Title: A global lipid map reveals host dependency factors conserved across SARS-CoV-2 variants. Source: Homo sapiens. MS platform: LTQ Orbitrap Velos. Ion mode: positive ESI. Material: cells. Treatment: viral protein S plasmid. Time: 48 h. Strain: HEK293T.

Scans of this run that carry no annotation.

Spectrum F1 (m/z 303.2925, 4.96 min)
Medium (15 to 50%)	242.199, 240.238
Strong (over 50%)	241.212

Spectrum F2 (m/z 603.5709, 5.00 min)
Weak (up to 15%)	595.275, 586.299, 579.153, 542.370, 525.293, 510.231, 421.052, 397.209, 367.327, 303.797, 282.951, 135.072
Medium (15 to 50%)	585.117, 323.266, 303.195, 265.299, 240.260
Strong (over 50%)	302.310

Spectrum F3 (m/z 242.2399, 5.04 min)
Weak (up to 15%)	205.134, 160.166
Medium (15 to 50%)	109.083, 94.915
Strong (over 50%)	213.227

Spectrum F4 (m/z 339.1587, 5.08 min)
Weak (up to 15%)	302.284
Strong (over 50%)	339.159, 142.939

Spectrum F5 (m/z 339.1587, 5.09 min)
Weak (up to 15%)	322.349, 304.334, 297.315, 295.229, 287.336, 280.323, 279.208, 257.087, 170.144, 156.133, 149.123, 93.098
Medium (15 to 50%)	321.342, 303.368, 278.296, 265.106
Strong (over 50%)	302.276, 142.895

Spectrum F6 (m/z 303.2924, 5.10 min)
Medium (15 to 50%)	303.292, 241.237, 240.233
Strong (over 50%)	242.240

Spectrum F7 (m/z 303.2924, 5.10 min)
Medium (15 to 50%)	242.263, 240.247
Strong (over 50%)	241.266

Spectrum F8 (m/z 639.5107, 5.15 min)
Weak (up to 15%)	623.153, 613.483, 584.091, 580.599, 523.523, 481.475, 445.112, 380.464, 346.239, 300.194, 211.809
Medium (15 to 50%)	621.983, 534.428, 456.511, 443.141, 337.291, 325.370
Strong (over 50%)	457.238

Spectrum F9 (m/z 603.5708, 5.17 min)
Weak (up to 15%)	586.437, 585.310, 561.464, 544.914, 529.604, 524.848, 511.725, 422.106, 406.019, 386.027, 347.071, 323.313, 287.346, 265.264, 242.036, 236.135
Medium (15 to 50%)	557.634
Strong (over 50%)	465.371

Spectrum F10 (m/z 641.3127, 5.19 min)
Weak (up to 15%)	641.314, 164.921
Medium (15 to 50%)	142.939
Strong (over 50%)	339.159, 325.143

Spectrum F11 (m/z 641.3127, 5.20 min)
Weak (up to 15%)	459.108, 444.072, 340.134, 326.047
Medium (15 to 50%)	445.107
Strong (over 50%)	339.137, 325.163

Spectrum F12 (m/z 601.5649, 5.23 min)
Weak (up to 15%)	527.594, 517.207, 514.818, 487.310, 413.430, 398.223, 385.420, 345.725, 283.276, 264.743, 255.301
Medium (15 to 50%)	583.244, 543.483, 542.465, 401.058, 285.852
Strong (over 50%)	584.548, 301.278

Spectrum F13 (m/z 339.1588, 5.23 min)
Weak (up to 15%)	303.288, 302.286
Strong (over 50%)	339.159, 142.939

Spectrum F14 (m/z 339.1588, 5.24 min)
Weak (up to 15%)	322.346, 320.270, 283.350, 279.225, 265.166, 246.276, 195.215, 156.156, 109.110
Medium (15 to 50%)	321.334, 303.322
Strong (over 50%)	302.246, 142.888

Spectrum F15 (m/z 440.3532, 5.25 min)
Weak (up to 15%)	421.481, 383.425, 382.325, 372.190, 367.322, 357.100, 353.136, 321.242, 252.182, 225.958, 145.996, 122.065, 117.070
Medium (15 to 50%)	422.434, 399.166, 355.227, 308.219
Strong (over 50%)	423.309

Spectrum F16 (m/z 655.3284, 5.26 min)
Weak (up to 15%)	517.476, 340.204
Medium (15 to 50%)	459.119
Strong (over 50%)	339.165

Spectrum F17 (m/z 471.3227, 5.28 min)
Weak (up to 15%)	462.694, 454.341, 453.307, 411.674, 331.371
Medium (15 to 50%)	332.714
Strong (over 50%)	413.118, 333.326

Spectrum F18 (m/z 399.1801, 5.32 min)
Weak (up to 15%)	382.332, 358.285, 357.193, 343.235, 341.371, 313.262, 312.147, 273.226, 272.288, 237.285, 231.125, 203.010, 129.112
Medium (15 to 50%)	381.384, 339.385, 255.263, 199.131
Strong (over 50%)	299.191

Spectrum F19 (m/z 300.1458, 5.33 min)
Weak (up to 15%)	268.266, 263.826, 137.842, 108.847, 99.992
Strong (over 50%)	300.146

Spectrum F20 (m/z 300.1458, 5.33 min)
Weak (up to 15%)	274.112, 265.277, 242.163, 238.299, 226.122, 215.252, 210.245, 172.070, 168.171, 156.189, 138.106, 122.969, 72.002
Medium (15 to 50%)	254.238, 239.985, 95.079
Strong (over 50%)	283.255, 268.329

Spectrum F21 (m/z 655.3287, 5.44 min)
Weak (up to 15%)	517.373, 164.921, 142.939
Strong (over 50%)	339.159

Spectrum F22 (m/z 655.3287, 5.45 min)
Weak (up to 15%)	340.159
Medium (15 to 50%)	517.405, 459.072
Strong (over 50%)	339.155

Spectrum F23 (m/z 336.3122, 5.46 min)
Weak (up to 15%)	318.340, 300.268, 279.256, 276.250, 274.221, 230.145, 195.057
Medium (15 to 50%)	275.239
Strong (over 50%)	319.290

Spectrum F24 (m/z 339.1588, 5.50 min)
Weak (up to 15%)	321.309, 277.234, 265.289, 255.308, 247.287, 212.240
Medium (15 to 50%)	303.333, 143.000
Strong (over 50%)	302.307

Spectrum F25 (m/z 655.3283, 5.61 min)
Weak (up to 15%)	517.428, 340.218
Medium (15 to 50%)	459.067
Strong (over 50%)	339.163

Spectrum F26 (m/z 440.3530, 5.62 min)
Weak (up to 15%)	430.863, 421.762, 418.314, 416.913, 405.393, 399.339, 359.958, 353.100, 340.216, 315.100, 243.918, 240.211, 212.172, 198.240, 193.176, 119.074
Medium (15 to 50%)	422.386
Strong (over 50%)	423.407

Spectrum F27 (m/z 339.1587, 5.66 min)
Weak (up to 15%)	320.301, 283.010, 265.223, 246.209, 207.220, 139.067, 95.118
Medium (15 to 50%)	321.294, 303.282
Strong (over 50%)	302.259, 142.865

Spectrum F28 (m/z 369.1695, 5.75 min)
Weak (up to 15%)	341.233, 306.363, 215.770, 142.968, 130.159
Medium (15 to 50%)	352.356, 333.299, 297.310, 258.940, 249.254, 244.221, 229.116, 181.110, 138.872, 112.098
Strong (over 50%)	351.282, 327.053, 240.243

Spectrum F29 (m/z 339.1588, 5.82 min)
Weak (up to 15%)	302.285, 246.199, 212.238, 91.054
Strong (over 50%)	339.159, 142.939

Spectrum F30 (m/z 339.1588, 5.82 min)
Weak (up to 15%)	322.347, 303.273, 278.194, 265.287, 246.196, 240.258, 163.195, 125.090, 96.940
Medium (15 to 50%)	321.384, 302.278
Strong (over 50%)	142.971

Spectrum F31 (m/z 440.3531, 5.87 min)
Weak (up to 15%)	433.126, 424.010, 421.323, 399.294, 398.424, 380.353, 372.430, 349.993, 347.283, 341.368, 335.234, 308.310, 280.233, 261.094, 255.267, 168.202
Medium (15 to 50%)	422.406
Strong (over 50%)	423.380

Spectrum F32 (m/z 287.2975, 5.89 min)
Weak (up to 15%)	240.233
Medium (15 to 50%)	242.240, 241.237
Strong (over 50%)	287.298

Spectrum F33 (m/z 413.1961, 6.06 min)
Weak (up to 15%)	381.261, 351.422, 327.304
Medium (15 to 50%)	404.173, 374.387, 325.215, 291.199, 255.260, 228.283, 211.020, 129.155, 119.144
Strong (over 50%)	396.296, 395.300, 394.409, 372.292, 355.325, 353.173

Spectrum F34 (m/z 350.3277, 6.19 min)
Weak (up to 15%)	336.308, 323.853, 261.294, 218.157, 214.204, 143.090, 141.934, 135.085, 133.105, 102.981
Strong (over 50%)	171.121

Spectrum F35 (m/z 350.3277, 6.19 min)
Weak (up to 15%)	340.738, 322.384, 318.288, 137.178, 136.126
Medium (15 to 50%)	218.239
Strong (over 50%)	333.359, 171.094

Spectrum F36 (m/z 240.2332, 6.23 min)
Weak (up to 15%)	207.214, 195.172, 180.971, 180.091, 165.952, 122.165, 109.000
Medium (15 to 50%)	223.251, 212.154, 194.184, 183.153, 164.143, 154.111, 152.170, 136.120
Strong (over 50%)	222.154

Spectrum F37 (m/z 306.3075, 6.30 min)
Weak (up to 15%)	214.194, 92.060
Medium (15 to 50%)	212.253, 91.054
Strong (over 50%)	213.236

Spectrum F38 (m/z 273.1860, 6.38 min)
Weak (up to 15%)	242.273, 212.067
Medium (15 to 50%)	241.269
Strong (over 50%)	255.184

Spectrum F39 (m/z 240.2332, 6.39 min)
Weak (up to 15%)	195.225, 182.183, 180.093, 166.056, 140.184
Medium (15 to 50%)	177.216, 133.045, 125.161
Strong (over 50%)	225.269, 222.278, 212.213, 89.084

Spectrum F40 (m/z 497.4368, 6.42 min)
Weak (up to 15%)	477.389, 439.395, 421.423, 417.214, 410.419, 353.263, 187.105, 186.181, 185.088, 184.097, 165.081
Medium (15 to 50%)	479.426
Strong (over 50%)	480.464

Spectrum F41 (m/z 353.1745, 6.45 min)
Weak (up to 15%)	281.335
Strong (over 50%)	142.929

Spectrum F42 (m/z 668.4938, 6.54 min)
Weak (up to 15%)	636.448, 606.715, 592.902, 483.654, 473.520, 465.371, 461.354, 374.167, 354.241, 325.369, 253.163, 225.259
Medium (15 to 50%)	650.816, 633.313, 595.075, 353.216, 324.172
Strong (over 50%)	302.229

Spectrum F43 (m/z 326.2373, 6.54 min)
Strong (over 50%)	195.987, 186.825, 168.148, 118.121, 100.975

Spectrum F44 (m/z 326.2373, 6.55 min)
Weak (up to 15%)	299.307, 297.203, 291.265, 282.327, 280.315, 251.047, 242.296, 240.179, 184.214, 175.044, 174.188, 163.099, 98.107
Medium (15 to 50%)	290.249, 183.074, 144.041
Strong (over 50%)	309.284, 308.333

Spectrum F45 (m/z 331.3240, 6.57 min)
Weak (up to 15%)	268.265, 156.964, 116.089, 115.087
Medium (15 to 50%)	331.326, 269.268
Strong (over 50%)	270.271

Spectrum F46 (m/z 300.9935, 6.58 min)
Weak (up to 15%)	165.978, 145.065
Medium (15 to 50%)	240.233, 223.113
Strong (over 50%)	300.993

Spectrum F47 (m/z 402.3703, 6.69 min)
Medium (15 to 50%)	370.270, 363.984, 339.748, 323.969, 300.930, 253.932, 203.951, 200.830, 198.981, 164.935, 124.981, 107.004, 96.029
Strong (over 50%)	366.276, 364.278, 115.088, 91.055

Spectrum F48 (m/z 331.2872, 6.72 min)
Weak (up to 15%)	240.270, 149.151, 148.127, 147.139, 132.146, 131.055, 130.156, 117.136
Medium (15 to 50%)	268.305, 242.307, 241.265, 116.094, 115.080
Strong (over 50%)	270.329, 269.312

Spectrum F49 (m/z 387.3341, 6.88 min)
Weak (up to 15%)	370.379, 368.413, 359.100, 351.323, 325.267, 319.029, 318.267, 300.311, 298.342, 288.292, 271.337, 246.133, 243.098, 240.296, 227.172, 133.002
Medium (15 to 50%)	369.332
Strong (over 50%)	329.299

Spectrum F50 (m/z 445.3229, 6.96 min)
Weak (up to 15%)	430.168, 417.312, 409.340, 404.376, 387.418, 385.457, 384.393, 363.324, 362.408, 343.144, 341.192, 340.324, 311.384, 297.209, 245.253, 227.189
Medium (15 to 50%)	436.884
Strong (over 50%)	429.284

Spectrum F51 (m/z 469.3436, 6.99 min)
Weak (up to 15%)	451.508, 424.510, 409.454, 387.261, 369.263, 337.403, 331.385, 329.051, 302.238
Medium (15 to 50%)	452.410, 117.047
Strong (over 50%)	411.306, 410.675

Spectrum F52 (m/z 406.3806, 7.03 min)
Weak (up to 15%)	398.410, 389.405, 362.399, 348.348, 282.969, 238.251, 187.053, 178.221, 89.108, 86.022
Medium (15 to 50%)	300.336, 271.142, 196.143, 113.109
Strong (over 50%)	388.387, 364.312, 195.165, 99.120

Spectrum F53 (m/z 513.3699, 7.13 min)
Weak (up to 15%)	496.394, 495.506, 453.356, 375.911, 374.256, 372.699, 271.329
Medium (15 to 50%)	454.668
Strong (over 50%)	455.345, 375.294

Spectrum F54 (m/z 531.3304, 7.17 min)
Weak (up to 15%)	451.823, 323.975, 224.772, 209.017, 143.067, 100.094
Medium (15 to 50%)	495.274, 426.666, 408.428, 398.291, 396.292, 381.427, 379.089, 296.175, 295.174
Strong (over 50%)	135.081

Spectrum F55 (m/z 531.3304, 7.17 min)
Weak (up to 15%)	514.463, 485.284, 472.207, 455.490, 450.428, 415.195, 404.890, 390.323, 335.358, 221.212, 132.124
Medium (15 to 50%)	524.361, 513.566, 471.142, 457.195
Strong (over 50%)	473.334, 296.215, 295.247

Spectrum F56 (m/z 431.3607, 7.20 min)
Weak (up to 15%)	414.358, 413.352, 399.432, 373.401, 372.777, 340.106, 325.338, 299.319, 268.316, 159.105, 115.076
Medium (15 to 50%)	369.382
Strong (over 50%)	341.252

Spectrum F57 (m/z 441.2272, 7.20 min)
Weak (up to 15%)	424.398, 422.497, 418.201, 399.096, 381.342, 380.736, 379.469, 335.252, 327.285, 313.969, 300.335, 291.341, 165.151, 133.101
Medium (15 to 50%)	432.175, 423.404, 400.221
Strong (over 50%)	315.208

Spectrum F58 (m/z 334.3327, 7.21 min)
Weak (up to 15%)	323.939, 241.272, 236.752, 200.182, 150.052, 143.086, 134.060, 116.892, 93.022, 92.019
Medium (15 to 50%)	168.982
Strong (over 50%)	167.990, 166.986

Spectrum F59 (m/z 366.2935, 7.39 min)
Weak (up to 15%)	348.378, 238.287, 136.151, 91.085
Medium (15 to 50%)	330.370
Strong (over 50%)	274.235, 240.262

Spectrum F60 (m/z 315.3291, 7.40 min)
Weak (up to 15%)	268.266
Medium (15 to 50%)	270.271, 269.268
Strong (over 50%)	315.329
